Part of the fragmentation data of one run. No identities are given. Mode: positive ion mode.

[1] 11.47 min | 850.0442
large (> 30 %) at m/z 850.049,808.000.
medium (10–30 %) at m/z 809.006,184.071.
small (≤ 10 %) at m/z 848.488,847.607,846.585,809.994,807.728,773.429,675.987,622.441,572.538,456.260,451.955,427.356,325.096,319.931,299.927,264.268,246.922,230.154,204.080,185.075,171.119.

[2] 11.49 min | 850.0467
large (> 30 %) at m/z 850.052,808.003.
medium (10–30 %) at m/z 809.009.
small (≤ 10 %) at m/z 847.686,847.631,847.539,846.575,808.933,807.922,805.533,693.984,675.983,655.987,451.951,431.953,422.336,386.273,299.921,282.275,236.966,203.185.

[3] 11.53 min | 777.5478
large (> 30 %) at m/z 777.551,693.992.
medium (10–30 %) at m/z 480.277,435.265,391.282,184.070.
small (≤ 10 %) at m/z 775.491,774.603,774.562,759.413,736.044,498.288,481.278,447.223,392.289,355.259,337.263,329.136,292.196,289.202,264.271,218.159,209.131,195.015,177.059,161.133,145.100,126.021.

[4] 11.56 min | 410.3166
large (> 30 %) at m/z 410.318,151.076.
medium (10–30 %) at m/z 217.120,191.105,189.095,165.089,150.070,81.071.
small (≤ 10 %) at m/z 273.188,261.093,259.173,213.161,206.131,205.123,203.180,203.103,192.108,189.163,189.128,152.080,149.131,135.116,135.079,127.018,123.120,121.110,119.084,95.085.

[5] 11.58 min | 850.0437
large (> 30 %) at m/z 850.046,808.004.
medium (10–30 %) at m/z 809.010.
small (≤ 10 %) at m/z 848.111,847.645,847.536,846.580,814.511,711.388,695.986,676.984,563.968,543.965,523.939,485.363,466.372,464.305,431.944,385.277,264.264,248.919,245.931,175.986.

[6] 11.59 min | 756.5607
large (> 30 %) at m/z 756.558.
small (≤ 10 %) at m/z 754.000,753.544,753.487,741.500,711.956,590.427,487.327,486.322,485.350,478.346,467.934,464.286,451.264,385.260,369.350,356.206,313.214,299.248,268.226,201.038,196.003,184.072,181.052,175.142,157.106,147.120,97.099.

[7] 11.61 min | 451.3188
large (> 30 %) at m/z 451.322,183.042,155.010.
medium (10–30 %) at m/z 127.015,98.985.
small (≤ 10 %) at m/z 422.184,421.260,415.352,415.308,326.315,325.310,307.291,295.290,225.126,219.058,201.160,185.031,170.191,167.175,156.017,139.155,137.001,135.115,123.097,111.116,98.961,83.086,75.044.

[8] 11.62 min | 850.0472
large (> 30 %) at m/z 850.044,807.997.
medium (10–30 %) at m/z 808.999,675.977.
small (≤ 10 %) at m/z 847.655,846.626,809.994,807.904,655.971,636.386,563.955,545.950,543.959,524.966,460.993,451.962,249.920,245.933,229.921,184.069.

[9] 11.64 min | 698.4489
large (> 30 %) at m/z 698.453.
medium (10–30 %) at m/z 696.486,695.970.
small (≤ 10 %) at m/z 696.531,695.524,695.457,694.553,694.499,680.544,554.538,553.530,522.489,397.267,374.759,337.269,332.242,299.260,262.253,254.245,251.251,250.250,203.133,200.115,184.074,165.128,101.069,95.088,87.044.

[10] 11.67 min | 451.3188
large (> 30 %) at m/z 451.315,183.040,155.010.
medium (10–30 %) at m/z 449.342,184.051,98.984.
small (≤ 10 %) at m/z 449.723,449.195,431.361,414.020,413.733,338.325,327.322,325.311,313.259,311.311,297.167,295.300,273.218,181.194,151.071,127.015,121.103,121.065,111.118,109.101,87.049,83.086.

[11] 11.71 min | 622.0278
large (> 30 %) at m/z 622.031.
medium (10–30 %) at m/z 620.515,620.488,620.367,619.502,619.465,619.367,618.488.
small (≤ 10 %) at m/z 620.435,618.911,618.399,601.473,601.435,573.361,535.306,534.413,528.476,457.978,444.274,393.968,351.958,325.280,321.242,310.010,289.942,279.229,187.947,145.100.

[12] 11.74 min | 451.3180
large (> 30 %) at m/z 183.040.
medium (10–30 %) at m/z 431.351,156.015,155.008.
small (≤ 10 %) at m/z 408.438,408.279,378.725,371.344,327.319,313.268,249.256,223.110,207.145,207.069,201.056,183.006,167.071,161.095,145.023,139.075,135.118,127.008,125.135,124.997,98.985,95.084,84.088,75.044.

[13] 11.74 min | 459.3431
large (> 30 %) at m/z 459.342.
medium (10–30 %) at m/z 443.346.
small (≤ 10 %) at m/z 457.268,446.329,445.361,445.317,437.333,419.763,414.381,398.381,397.377,373.268,336.168,322.211,320.814,299.166,285.241,246.002,233.164,209.134,172.128,171.010,155.081,148.999,148.115,126.102,125.134,115.965.

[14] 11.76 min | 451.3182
large (> 30 %) at m/z 183.040,155.010.
medium (10–30 %) at m/z 451.316,325.311,98.983,97.100,83.088.
small (≤ 10 %) at m/z 449.316,449.190,436.353,433.403,430.340,417.270,413.371,405.258,377.229,327.324,257.233,223.113,184.073,145.084,133.099,127.149,125.130,123.080,111.115,109.097,93.071.

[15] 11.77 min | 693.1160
large (> 30 %) at m/z 693.116.
medium (10–30 %) at m/z 691.539.
small (≤ 10 %) at m/z 691.422,690.527,690.167,689.531,657.132,656.133,655.124,553.539,552.532,551.524,550.522,507.089,491.050,433.067,420.995,420.008,418.994,359.029,357.056,340.319,301.060,300.063,299.058,226.044,225.041,149.043.

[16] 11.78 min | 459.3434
large (> 30 %) at m/z 459.343,457.329.
medium (10–30 %) at m/z 457.259.
small (≤ 10 %) at m/z 456.354,455.095,445.207,444.409,395.363,350.044,344.901,255.062,237.114,222.955,222.107,203.079,194.018,188.938,182.999,181.093,155.011,143.074,139.152,137.124,135.120,126.027,111.050,95.050,79.053.

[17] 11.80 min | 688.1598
large (> 30 %) at m/z 688.152,686.519,685.504,653.122,551.525,550.525,489.060,420.993,419.993,418.997,400.985,361.226,344.972,299.059,225.042,223.061.
medium (10–30 %) at m/z 685.433,654.133,637.083,552.530,507.083,506.080,505.077,490.052,415.025,372.104,357.281,149.046.

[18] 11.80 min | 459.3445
large (> 30 %) at m/z 459.345,457.328.
small (≤ 10 %) at m/z 457.267,444.384,429.306,419.329,406.749,347.172,296.117,292.312,284.822,275.022,242.006,231.761,223.067,220.150,204.080,192.108,191.093,189.139,179.075,175.096,173.025,169.042,151.071,127.074,124.053,108.097.

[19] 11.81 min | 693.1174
large (> 30 %) at m/z 693.118,550.519.
medium (10–30 %) at m/z 691.534,691.479,552.539,551.522,357.280.
small (≤ 10 %) at m/z 691.422,691.356,690.566,690.474,689.515,655.126,572.418,553.530,548.343,534.553,523.466,507.088,507.021,505.092,402.984,355.275,281.246,266.278,255.207,175.136,161.131.

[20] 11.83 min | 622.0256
large (> 30 %) at m/z 622.029.
medium (10–30 %) at m/z 620.487,619.493,619.373,618.486,325.276.
small (≤ 10 %) at m/z 619.539,619.441,618.389,607.489,540.007,536.428,523.753,477.992,415.971,365.313,318.171,307.264,290.925,279.236,274.930,269.935,261.220,243.938,217.201,179.144,177.166,83.085.

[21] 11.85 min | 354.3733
large (> 30 %) at m/z 354.371.
small (≤ 10 %) at m/z 351.002,339.260,331.312,315.318,313.321,313.300,295.315,284.284,263.150,251.151,247.175,243.089,229.159,227.135,225.115,223.168,215.203,203.014,200.185,183.070,176.983,174.992,163.153,147.113,145.122,116.974,89.064.

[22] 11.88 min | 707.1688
large (> 30 %) at m/z 707.167.
medium (10–30 %) at m/z 373.103,371.096,299.062,223.064,184.072.
small (≤ 10 %) at m/z 705.519,705.439,704.501,703.538,448.113,447.120,446.135,445.120,431.084,372.099,358.068,356.066,355.059,301.066,300.061,286.005,285.009,226.041,225.042,169.049,167.049,87.044.

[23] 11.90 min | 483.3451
large (> 30 %) at m/z 483.344.
medium (10–30 %) at m/z 468.324,441.300.
small (≤ 10 %) at m/z 481.352,470.337,465.309,463.498,443.301,438.337,437.332,426.905,411.286,395.252,377.101,373.760,221.160,218.000,217.046,197.082,191.107,184.075,163.142,154.027,149.132,143.079,121.099,110.097,97.099.

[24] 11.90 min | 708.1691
large (> 30 %) at m/z 708.170,706.526,705.506,184.074,87.045.
medium (10–30 %) at m/z 706.606,706.461,706.413,705.605,694.461,660.439,539.520,538.531,414.912,373.092,372.102,357.274,305.144,300.037,287.941,286.004,227.033,226.043,218.165,203.122,181.162,117.090,113.097.

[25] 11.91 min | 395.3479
large (> 30 %) at m/z 395.348.
medium (10–30 %) at m/z 351.832.
small (≤ 10 %) at m/z 393.315,393.212,392.894,389.208,380.140,376.342,361.186,349.278,322.064,305.302,292.173,280.288,267.204,250.032,225.149,219.221,216.183,214.016,199.022,167.037,159.029,149.137,119.083,95.081,86.098,78.010.

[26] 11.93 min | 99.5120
large (> 30 %) at m/z 99.512,97.010.
medium (10–30 %) at m/z 97.512,88.001.

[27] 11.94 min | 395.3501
large (> 30 %) at m/z 395.351.
medium (10–30 %) at m/z 313.719,111.119.
small (≤ 10 %) at m/z 393.284,393.221,372.204,365.310,362.132,359.148,355.808,354.151,337.276,328.827,297.258,281.281,269.173,225.161,213.937,211.108,211.078,206.131,187.139,187.110,174.129,155.986,148.978,141.050,121.101.

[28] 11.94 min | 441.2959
large (> 30 %) at m/z 441.300.
small (≤ 10 %) at m/z 439.383,439.336,438.444,421.382,421.344,417.371,401.223,397.749,315.267,315.152,301.937,249.195,245.234,228.942,227.179,205.159,167.079,165.092,149.129,135.114,133.104,123.118,121.098,107.085,100.081,87.042,81.072.

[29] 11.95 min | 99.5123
large (> 30 %) at m/z 97.991,97.009,92.947,88.006,87.993.

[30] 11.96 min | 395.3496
large (> 30 %) at m/z 395.352.
medium (10–30 %) at m/z 393.299,159.116,135.121.
small (≤ 10 %) at m/z 384.748,379.313,377.750,377.332,373.252,363.996,354.212,327.314,321.238,264.269,255.139,235.266,227.110,225.062,202.115,195.139,168.041,162.130,149.815,145.049,135.104,131.088,97.102,85.101.

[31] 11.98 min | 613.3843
large (> 30 %) at m/z 613.384.
medium (10–30 %) at m/z 611.384.
small (≤ 10 %) at m/z 610.523,610.487,610.433,596.473,595.471,592.394,576.214,571.384,567.436,508.428,425.398,424.360,423.353,417.315,399.283,377.185,315.198,312.254,303.240,294.234,237.217,216.955,163.069,145.060,106.046,87.045.

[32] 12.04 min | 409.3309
large (> 30 %) at m/z 409.329,407.350,279.195,179.106,177.088,165.091,151.076,141.056.
medium (10–30 %) at m/z 391.328,389.351,373.335,335.262,321.230,307.229,265.182,261.187,223.133,209.228,205.122,191.101,163.076,155.180,147.118,125.056,113.130,99.111,97.099,85.103.

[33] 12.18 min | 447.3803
large (> 30 %) at m/z 447.382,445.362,445.236,123.043.
medium (10–30 %) at m/z 445.268,338.213,206.130,183.041,179.077,175.109,165.087,163.079,155.012,153.095,153.057,151.075,149.059,139.071,125.135.
small (≤ 10 %) at m/z 444.311,429.381,403.353,336.224,221.156,191.104,173.081,99.123,97.097.

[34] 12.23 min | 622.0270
large (> 30 %) at m/z 622.032,619.119.
medium (10–30 %) at m/z 620.495,620.114,619.521,619.466,619.369.
small (≤ 10 %) at m/z 620.343,618.489,605.546,604.466,587.497,574.256,573.378,540.004,435.978,393.978,387.372,338.300,312.958,290.930,248.978,229.104,220.132,219.155,180.106,133.101,128.069.

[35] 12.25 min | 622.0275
large (> 30 %) at m/z 622.028.
medium (10–30 %) at m/z 619.500,619.362,619.112.
small (≤ 10 %) at m/z 620.525,620.398,620.358,620.117,619.016,618.473,604.441,603.503,603.451,540.018,512.121,478.973,413.060,329.965,289.947,255.011,245.936,195.129,165.163,159.123,143.082,139.149,133.106,118.990.

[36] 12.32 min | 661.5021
large (> 30 %) at m/z 661.500,177.054.
medium (10–30 %) at m/z 659.508,658.525,658.448,363.249,326.263.
small (≤ 10 %) at m/z 659.457,659.426,657.494,645.475,640.433,617.464,566.462,521.461,424.827,361.266,358.289,327.277,324.175,321.245,308.076,248.166,229.141,190.088,178.917,175.146,145.099.

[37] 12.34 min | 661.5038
large (> 30 %) at m/z 661.501,177.056.
medium (10–30 %) at m/z 659.545,659.494,658.529,658.467.
small (≤ 10 %) at m/z 659.670,614.488,584.415,523.467,454.836,364.252,363.253,357.274,355.254,327.272,326.274,319.066,266.249,233.189,227.179,200.118,200.090,184.069,145.098,145.028,135.112,97.103.

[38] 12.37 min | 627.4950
large (> 30 %) at m/z 627.491,625.478,294.238,237.221.
medium (10–30 %) at m/z 609.472,349.275,347.254,280.229,266.248,145.059.
small (≤ 10 %) at m/z 625.393,624.574,610.478,523.469,522.450,413.303,400.281,399.299,385.268,381.277,316.249,312.255,310.277,295.247,267.250,238.218,135.112,106.051.

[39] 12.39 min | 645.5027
large (> 30 %) at m/z 645.501,643.497,628.467,254.954.
medium (10–30 %) at m/z 642.478,629.473,613.449,366.203,364.191,349.167,337.237,336.155,335.150,236.948,213.931,156.993,115.967.
small (≤ 10 %) at m/z 643.584,631.458,630.464,564.253,523.234,509.448,363.246,362.174,350.172,231.944,202.119.

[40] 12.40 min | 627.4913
large (> 30 %) at m/z 627.497,625.478.
medium (10–30 %) at m/z 624.467,294.241.
small (≤ 10 %) at m/z 611.464,610.479,609.482,576.442,399.280,391.322,349.270,347.257,346.255,318.208,316.254,312.260,312.235,295.246,275.166,266.244,266.220,250.021,237.220,168.021,143.082,137.131,107.086,87.043.

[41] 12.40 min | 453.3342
large (> 30 %) at m/z 453.332.
medium (10–30 %) at m/z 187.038.
small (≤ 10 %) at m/z 451.788,451.757,451.314,451.209,450.433,435.246,421.224,390.146,328.334,298.237,291.050,252.108,219.040,205.027,188.160,184.049,183.031,177.049,162.139,155.010,137.124,128.062,127.015,121.105,119.085,98.986.

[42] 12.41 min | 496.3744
large (> 30 %) at m/z 496.374,234.150,216.137,188.107.
medium (10–30 %) at m/z 494.567,453.330,235.152,219.122,218.118,217.143,217.124,192.100,190.086,189.127,187.098,133.023,123.042.
small (≤ 10 %) at m/z 494.401,494.372,375.691,265.058,216.099,212.212,191.082,189.092,152.066,151.061,98.986.

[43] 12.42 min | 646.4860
large (> 30 %) at m/z 646.495,644.491,643.491,628.469,613.447,349.163,254.958,231.946,213.934.
medium (10–30 %) at m/z 630.478,629.461,627.492,614.449,612.442,562.449,523.237,421.264,397.232,364.190,362.176,352.187,351.177,350.169,336.156,256.955,236.946,202.121,115.963.

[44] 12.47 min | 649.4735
large (> 30 %) at m/z 649.475,647.512,647.434,646.509,509.453,254.956,115.963.
medium (10–30 %) at m/z 564.265,562.444,421.242,364.191,256.951,236.940,231.942,213.934,156.993.
small (≤ 10 %) at m/z 646.424,472.310,425.270,394.236,350.176,257.228,238.941,233.943,217.099,215.912,215.173,173.136.

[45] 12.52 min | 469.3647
large (> 30 %) at m/z 469.364.
medium (10–30 %) at m/z 216.136.
small (≤ 10 %) at m/z 467.540,467.511,467.364,466.534,466.506,466.479,466.435,466.373,456.341,452.324,413.777,412.833,402.817,254.121,244.258,234.147,217.136,201.113,188.084,177.052,172.078,165.169,145.084,111.081,109.103,95.082.

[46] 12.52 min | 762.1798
large (> 30 %) at m/z 762.190,760.604,727.159,505.084,489.052,479.958,475.006,420.985,418.996,415.036,401.979,371.107,355.072,299.059,297.084,285.009,225.042,224.069,223.064,184.072,167.055.
medium (10–30 %) at m/z 728.128,712.116,419.998,359.032,239.096,149.045,87.043.

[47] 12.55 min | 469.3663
large (> 30 %) at m/z 469.365.
medium (10–30 %) at m/z 466.538,216.137,201.117.
small (≤ 10 %) at m/z 467.540,467.385,467.315,466.447,466.364,453.409,414.359,394.742,385.219,329.192,277.285,244.266,240.014,237.246,217.135,207.105,205.127,202.121,187.040,185.024,172.072,165.086,155.011,149.133.

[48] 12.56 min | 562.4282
large (> 30 %) at m/z 562.427.
medium (10–30 %) at m/z 308.127,294.113.
small (≤ 10 %) at m/z 560.392,559.530,559.492,559.384,547.396,546.391,543.483,505.350,504.346,448.280,434.272,420.253,406.240,392.225,379.211,378.207,364.190,350.177,322.139,309.126,296.121,295.115,281.108,280.096,264.269.

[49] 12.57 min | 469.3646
large (> 30 %) at m/z 469.365.
medium (10–30 %) at m/z 216.137,201.111.
small (≤ 10 %) at m/z 467.529,467.362,467.274,467.132,466.541,466.503,466.434,455.282,445.996,425.328,394.408,351.790,349.158,267.136,247.131,244.261,202.116,186.090,173.127,170.093,157.091,154.169,151.093,139.989,95.083.

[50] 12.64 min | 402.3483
large (> 30 %) at m/z 402.349,137.060.
medium (10–30 %) at m/z 177.092,138.066,85.101.
small (≤ 10 %) at m/z 400.314,400.212,385.289,377.219,335.214,304.170,238.977,214.048,208.047,206.127,191.107,178.089,176.084,163.070,151.077,149.062,139.065,136.050,123.042,111.040,99.115,98.105,97.099.

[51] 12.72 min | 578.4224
large (> 30 %) at m/z 578.422.
medium (10–30 %) at m/z 576.488,576.448,562.516,550.421,536.401,535.405,533.395,324.286.
small (≤ 10 %) at m/z 575.375,575.295,551.424,534.387,534.347,497.314,467.299,325.276,323.259,310.134,308.126,296.253,282.281,279.226,268.136,245.228,239.040,165.092,150.094.

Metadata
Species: Mus musculus
Acquired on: Bruker impact HD (Q-TOF)
Preparation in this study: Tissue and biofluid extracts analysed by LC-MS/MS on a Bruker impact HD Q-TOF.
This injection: material: feces; treatment: saline (vehicle control); time: embryonic day 17.5
Study: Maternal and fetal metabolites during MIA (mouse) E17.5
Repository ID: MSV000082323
